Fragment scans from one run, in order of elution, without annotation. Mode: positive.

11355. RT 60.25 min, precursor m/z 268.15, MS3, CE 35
212.121 100
252.193 6

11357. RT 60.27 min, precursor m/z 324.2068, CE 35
212.154 4
268.175 100

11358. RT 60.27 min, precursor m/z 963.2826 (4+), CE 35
919.436 11
933.916 9
1037.269 11
1866.926 52
1909.388 20
1963.915 19
1965.138 19
1974.015 30
1976.922 33
1978.731 100
1983.135 12
1988.198 25
1996.642 10
1997.728 21

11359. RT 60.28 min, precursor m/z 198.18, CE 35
68.985 37
80.940 54
82.938 82
93.056 28
94.886 33
97.031 100
99.987 40
106.942 59
110.911 62
114.148 58
121.030 91
163.078 37
180.176 41
181.126 30

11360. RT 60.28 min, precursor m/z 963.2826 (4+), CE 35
900.665 25
906.280 20
919.541 13
934.251 55
1036.955 28
1137.424 50
1138.241 25
1207.639 49
1916.096 31
1923.404 30
1935.629 42
1973.754 27
1983.768 33
1991.267 100

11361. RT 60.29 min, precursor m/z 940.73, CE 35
605.282 15
703.900 26
787.874 14
793.506 18
826.108 18
852.288 10
858.620 11
880.544 32
886.349 100
887.808 18
894.760 16
895.884 13
905.045 8
926.781 19

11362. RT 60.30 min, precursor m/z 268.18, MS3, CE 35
212.062 100
252.121 5

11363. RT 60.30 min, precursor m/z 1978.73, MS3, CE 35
1790.550 17
1895.054 15
1897.343 11
1926.549 9
1930.539 95
1940.590 13
1948.815 20
1949.833 8
1954.582 100
1958.827 58
1962.251 9
1971.862 14
1974.034 10
1977.193 17

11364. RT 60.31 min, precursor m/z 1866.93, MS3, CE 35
1017.314 55
1109.361 100
1349.529 20
1628.303 43
1696.783 14
1721.205 22
1755.299 23
1790.892 24
1799.349 25
1802.087 15
1803.477 96
1846.318 12
1850.426 23
1863.184 42

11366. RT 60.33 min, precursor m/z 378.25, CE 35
151.074 15
171.017 14
181.214 16
194.027 14
216.764 19
249.242 13
265.236 12
277.920 12
289.051 40
311.030 23
331.977 11
342.746 78
360.191 100
361.043 48

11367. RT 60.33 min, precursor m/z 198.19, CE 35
72.020 18
82.879 73
93.011 34
96.942 100
106.922 34
110.956 21
114.033 34
121.010 51
125.091 20
127.960 33
156.983 26
163.007 23
180.040 43
181.068 25

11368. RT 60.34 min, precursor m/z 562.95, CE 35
275.345 30
308.985 48
331.121 50
411.465 47
451.814 42
464.468 66
483.435 54
484.429 34
486.226 44
500.216 65
505.557 41
518.120 52
544.021 49
544.980 100

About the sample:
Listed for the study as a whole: food metagenome, blank sample
Instrument: LTQ-FT (Thermo Fisher Scientific)
Sample: food: Yogurt; organism: food metagenome
Study: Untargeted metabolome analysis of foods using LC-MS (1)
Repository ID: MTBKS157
